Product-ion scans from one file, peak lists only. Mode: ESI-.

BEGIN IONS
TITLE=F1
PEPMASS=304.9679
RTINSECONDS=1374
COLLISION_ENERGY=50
146.9605 4
126.9042 100
118.9654 2
END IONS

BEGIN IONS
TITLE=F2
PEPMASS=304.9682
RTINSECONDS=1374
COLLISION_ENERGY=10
304.9679 100
174.9557 3
126.9043 2
END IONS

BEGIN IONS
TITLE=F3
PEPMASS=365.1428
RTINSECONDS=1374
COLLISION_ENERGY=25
365.1424 100
304.9673 1
297.1526 1
286.1444 7
286.1081 1
174.9553 1
145.9301 1
96.9592 24
79.9564 1
END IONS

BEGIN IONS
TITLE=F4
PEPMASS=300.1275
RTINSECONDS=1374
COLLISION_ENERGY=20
300.1270 100
187.9412 1
164.9267 3
126.9043 3
112.9847 1
END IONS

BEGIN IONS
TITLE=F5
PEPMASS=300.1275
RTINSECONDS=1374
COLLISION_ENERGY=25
300.1271 100
246.0806 1
164.9267 2
126.9042 3
124.0067 2
112.9848 1
79.9565 1
END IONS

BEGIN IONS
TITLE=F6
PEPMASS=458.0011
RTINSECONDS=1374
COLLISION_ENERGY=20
457.9972 30
414.0039 26
413.0025 100
399.9945 5
374.0674 4
369.0078 18
368.0048 58
350.0899 5
322.8857 4
304.9669 3
276.8804 3
222.8490 5
174.9546 6
152.9944 5
END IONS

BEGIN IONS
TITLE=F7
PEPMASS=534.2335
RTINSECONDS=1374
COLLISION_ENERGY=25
534.2339 100
450.2585 7
449.2548 62
259.9807 1
258.9774 3
174.9560 3
170.9609 1
61.9882 6
END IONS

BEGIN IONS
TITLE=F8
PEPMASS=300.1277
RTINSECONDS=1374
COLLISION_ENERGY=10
300.1272 100
232.9145 1
231.9313 1
164.9269 1
126.9045 2
112.9848 1
END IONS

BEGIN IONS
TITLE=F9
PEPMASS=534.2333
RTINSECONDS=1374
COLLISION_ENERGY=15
534.2337 100
450.2588 3
449.2543 3
END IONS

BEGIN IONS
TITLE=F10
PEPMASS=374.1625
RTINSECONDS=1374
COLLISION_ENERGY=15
374.1612 100
305.9178 1
238.9319 2
170.9438 1
170.8708 1
112.9851 1
102.9567 4
END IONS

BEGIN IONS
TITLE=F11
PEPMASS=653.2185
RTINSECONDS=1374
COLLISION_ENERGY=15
653.2154 5
585.2287 6
517.2421 100
449.2548 5
112.9852 3
END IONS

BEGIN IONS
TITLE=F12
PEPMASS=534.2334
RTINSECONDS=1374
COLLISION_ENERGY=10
534.2337 100
450.2592 1
449.2558 1
END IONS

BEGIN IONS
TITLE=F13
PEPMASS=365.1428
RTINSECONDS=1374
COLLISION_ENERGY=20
365.1424 100
286.1444 2
286.1081 1
96.9593 6
END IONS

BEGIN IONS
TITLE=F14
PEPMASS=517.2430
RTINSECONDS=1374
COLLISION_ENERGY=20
517.2417 64
450.2574 7
449.2543 100
END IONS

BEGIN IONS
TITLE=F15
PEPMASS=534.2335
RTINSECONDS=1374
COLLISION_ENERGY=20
534.2338 100
450.2583 3
449.2548 12
258.9777 1
174.9557 1
61.9880 1
END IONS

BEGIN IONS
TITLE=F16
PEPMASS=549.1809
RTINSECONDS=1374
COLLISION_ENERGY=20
549.1803 100
505.1902 19
256.9393 1
219.8455 1
116.9281 1
END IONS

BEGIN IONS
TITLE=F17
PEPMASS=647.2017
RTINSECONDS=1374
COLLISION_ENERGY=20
647.2002 6
601.1948 100
579.2127 91
533.2072 53
326.9656 3
306.9190 8
304.9142 3
238.9312 6
174.9560 26
174.8871 4
116.9281 5
END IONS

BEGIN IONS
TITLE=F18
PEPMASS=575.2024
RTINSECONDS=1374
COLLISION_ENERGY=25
539.1500 6
507.2133 100
449.2546 18
234.9115 3
174.9559 2
102.9563 3
END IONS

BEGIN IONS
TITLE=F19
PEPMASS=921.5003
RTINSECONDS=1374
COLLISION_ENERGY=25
449.2548 100
END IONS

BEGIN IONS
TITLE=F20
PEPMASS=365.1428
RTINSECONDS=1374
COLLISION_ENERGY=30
365.1424 100
286.1444 10
286.1079 2
271.1210 2
96.9592 77
END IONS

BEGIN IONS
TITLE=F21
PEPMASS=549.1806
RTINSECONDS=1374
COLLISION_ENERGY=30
549.1814 35
505.1900 100
256.9398 4
230.9600 4
184.9546 5
142.9436 2
116.9284 15
END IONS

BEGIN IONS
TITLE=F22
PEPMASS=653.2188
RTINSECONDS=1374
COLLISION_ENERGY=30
517.2421 17
449.2548 100
END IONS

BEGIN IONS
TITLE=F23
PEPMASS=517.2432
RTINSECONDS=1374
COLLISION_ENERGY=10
517.2419 100
449.2545 4
END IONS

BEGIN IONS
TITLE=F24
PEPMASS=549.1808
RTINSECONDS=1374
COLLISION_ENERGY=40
505.1899 100
415.1579 3
230.9598 16
200.9492 4
186.8959 3
184.9544 17
170.9391 4
156.9591 3
142.9437 18
140.9644 3
130.9436 3
126.9491 3
116.9284 27
114.9487 3
100.9335 4
END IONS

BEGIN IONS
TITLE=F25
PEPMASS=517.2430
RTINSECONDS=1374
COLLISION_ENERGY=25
517.2417 14
450.2579 7
449.2543 100
END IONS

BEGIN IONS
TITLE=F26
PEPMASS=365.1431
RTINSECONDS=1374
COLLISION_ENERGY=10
365.1429 100
174.9557 1
END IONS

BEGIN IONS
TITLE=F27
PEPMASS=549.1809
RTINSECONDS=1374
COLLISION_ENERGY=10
549.1803 100
END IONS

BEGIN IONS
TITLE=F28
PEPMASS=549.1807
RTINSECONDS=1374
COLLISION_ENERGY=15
549.1802 100
505.1906 3
END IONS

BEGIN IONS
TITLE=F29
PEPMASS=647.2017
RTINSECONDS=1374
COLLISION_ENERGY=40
533.2074 100
401.2015 6
258.9775 60
215.9589 4
214.9873 4
213.9798 13
200.9718 5
196.9770 18
174.9561 74
170.9612 43
168.9819 4
164.9275 4
156.9819 8
146.9612 21
142.9662 21
118.9662 7
116.9285 6
102.9567 9
END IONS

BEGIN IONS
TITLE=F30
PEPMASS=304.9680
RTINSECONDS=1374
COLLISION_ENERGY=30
304.9677 31
174.9555 6
146.9605 6
126.9043 100
END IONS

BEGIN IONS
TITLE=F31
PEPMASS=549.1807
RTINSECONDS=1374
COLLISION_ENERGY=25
549.1806 100
505.1899 79
256.9394 3
219.8453 2
184.9542 2
116.9285 8
END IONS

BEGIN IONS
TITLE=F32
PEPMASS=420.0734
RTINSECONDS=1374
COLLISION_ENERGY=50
312.1085 5
273.1320 15
272.1285 100
187.0391 3
159.0441 5
146.0362 2
124.0062 2
96.9590 5
80.9641 3
79.9563 30
END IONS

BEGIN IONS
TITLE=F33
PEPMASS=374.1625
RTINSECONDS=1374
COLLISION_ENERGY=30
374.1612 100
356.1504 1
355.0472 1
316.1193 6
298.1085 5
175.9591 1
174.9556 1
170.8705 1
126.8806 1
112.9851 1
102.9567 6
END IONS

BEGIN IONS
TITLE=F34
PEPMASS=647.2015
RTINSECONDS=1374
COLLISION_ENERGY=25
601.1948 31
579.2126 30
533.2072 100
326.9645 3
258.9772 4
238.9313 4
174.9560 29
174.8867 4
116.9281 4
102.9563 3
END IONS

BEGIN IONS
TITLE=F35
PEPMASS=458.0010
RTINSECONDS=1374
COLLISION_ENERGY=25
414.0037 22
413.0025 100
399.9945 5
374.0675 3
370.0130 11
369.0123 52
368.0048 48
350.0901 4
304.9661 4
232.8903 3
222.8493 16
220.8517 3
174.9546 7
152.9942 5
END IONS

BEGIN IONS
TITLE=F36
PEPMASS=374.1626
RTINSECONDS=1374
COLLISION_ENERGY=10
374.1611 100
306.9195 2
305.9177 1
238.9318 4
170.8707 1
102.9567 2
END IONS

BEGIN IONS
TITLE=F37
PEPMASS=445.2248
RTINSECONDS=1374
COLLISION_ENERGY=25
445.2235 100
401.2339 7
104.9534 1
END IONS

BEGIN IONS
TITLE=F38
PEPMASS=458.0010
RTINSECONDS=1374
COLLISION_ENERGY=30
414.0031 10
413.0025 48
370.0132 20
369.0125 100
368.0045 23
366.9961 3
350.0902 3
264.9642 3
222.8492 20
220.9747 5
220.8519 4
174.9549 7
152.9943 4
146.9555 2
79.9559 2
END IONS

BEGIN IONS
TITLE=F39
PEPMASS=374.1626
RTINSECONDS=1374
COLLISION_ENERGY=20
374.1611 100
305.9175 1
238.9315 1
170.9439 1
170.8708 2
112.9852 1
102.9567 5
END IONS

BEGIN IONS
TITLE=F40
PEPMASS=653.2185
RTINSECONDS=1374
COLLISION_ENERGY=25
517.2422 69
449.2548 100
112.9853 3
END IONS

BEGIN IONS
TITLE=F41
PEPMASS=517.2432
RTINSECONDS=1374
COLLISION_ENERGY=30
517.2417 3
450.2579 6
449.2543 100
75.0081 2
END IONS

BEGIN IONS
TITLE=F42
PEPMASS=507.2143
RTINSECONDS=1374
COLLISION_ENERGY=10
507.2135 100
END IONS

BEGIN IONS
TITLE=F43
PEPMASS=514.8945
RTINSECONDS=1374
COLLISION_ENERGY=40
242.9435 5
180.8996 4
174.9559 100
174.8672 3
164.9273 5
146.9610 5
136.9095 3
130.8778 4
END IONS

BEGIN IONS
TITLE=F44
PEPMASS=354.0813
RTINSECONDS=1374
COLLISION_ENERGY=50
274.1347 26
273.1321 100
272.1288 72
231.1215 4
230.1181 4
188.0424 6
187.0394 9
160.0475 14
159.0443 22
147.0397 7
146.0367 12
145.0286 3
79.9564 3
END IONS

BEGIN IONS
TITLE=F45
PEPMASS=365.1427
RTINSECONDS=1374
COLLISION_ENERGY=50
271.1210 5
96.9592 100
79.9565 3
END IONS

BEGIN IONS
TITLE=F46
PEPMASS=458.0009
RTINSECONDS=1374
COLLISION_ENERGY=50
370.0136 3
369.0123 12
367.9971 8
366.9969 37
222.8492 10
221.9749 9
220.9748 100
220.8520 2
204.8830 3
202.8861 4
186.8723 6
184.8755 9
174.9547 2
164.9661 5
146.9555 25
126.9037 3
96.9588 8
79.9561 5
END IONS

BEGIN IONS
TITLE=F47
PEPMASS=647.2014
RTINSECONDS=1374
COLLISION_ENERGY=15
647.2002 39
601.1948 100
579.2126 63
533.2070 6
306.9197 3
174.9561 9
174.8867 3
116.9281 3
END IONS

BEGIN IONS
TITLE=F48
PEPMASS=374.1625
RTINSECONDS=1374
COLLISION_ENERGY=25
374.1612 100
355.0470 1
316.1195 1
298.1083 1
174.9560 1
170.9438 1
170.8705 1
126.8805 1
112.9852 1
102.9566 6
END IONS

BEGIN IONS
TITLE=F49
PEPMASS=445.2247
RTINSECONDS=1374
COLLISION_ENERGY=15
445.2234 100
240.9286 1
END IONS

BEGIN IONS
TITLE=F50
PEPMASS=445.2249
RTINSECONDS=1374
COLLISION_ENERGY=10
445.2235 100
308.9157 1
END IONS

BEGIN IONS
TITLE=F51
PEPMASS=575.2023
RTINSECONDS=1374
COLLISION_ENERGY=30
539.1516 8
507.2135 100
449.2549 64
174.9556 3
166.9237 2
102.9562 4
END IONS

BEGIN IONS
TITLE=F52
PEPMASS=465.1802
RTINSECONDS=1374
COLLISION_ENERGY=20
465.1797 100
422.1714 1
385.1688 2
384.2101 1
383.2074 4
367.1592 1
305.0694 4
242.1107 1
241.1076 9
160.8413 3
80.9641 2
END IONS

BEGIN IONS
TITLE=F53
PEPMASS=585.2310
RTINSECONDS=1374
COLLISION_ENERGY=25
517.2419 61
449.2545 100
END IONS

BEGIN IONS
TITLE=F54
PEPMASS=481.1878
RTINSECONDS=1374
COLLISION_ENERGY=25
481.1872 5
414.2030 18
413.1997 100
END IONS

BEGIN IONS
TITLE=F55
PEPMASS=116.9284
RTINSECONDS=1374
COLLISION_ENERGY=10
116.9283 100
99.9256 1
73.0293 1
END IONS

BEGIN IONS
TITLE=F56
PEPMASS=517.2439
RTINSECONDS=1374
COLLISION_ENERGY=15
517.2421 100
449.2547 31
313.8562 1
312.8573 2
END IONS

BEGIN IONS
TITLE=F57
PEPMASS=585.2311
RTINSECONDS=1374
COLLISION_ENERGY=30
517.2419 15
449.2546 100
END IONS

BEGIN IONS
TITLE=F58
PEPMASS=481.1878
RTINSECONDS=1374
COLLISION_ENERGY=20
481.1871 27
414.2030 19
413.1997 100
END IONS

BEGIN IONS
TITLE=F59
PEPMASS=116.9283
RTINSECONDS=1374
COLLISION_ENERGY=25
116.9282 100
100.9257 1
99.9255 32
90.0095 2
73.0292 2
END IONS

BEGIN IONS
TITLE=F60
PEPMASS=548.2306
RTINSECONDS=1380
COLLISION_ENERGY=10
548.2296 100
481.1877 2
154.9725 1
END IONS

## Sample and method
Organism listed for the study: Homo sapiens
Data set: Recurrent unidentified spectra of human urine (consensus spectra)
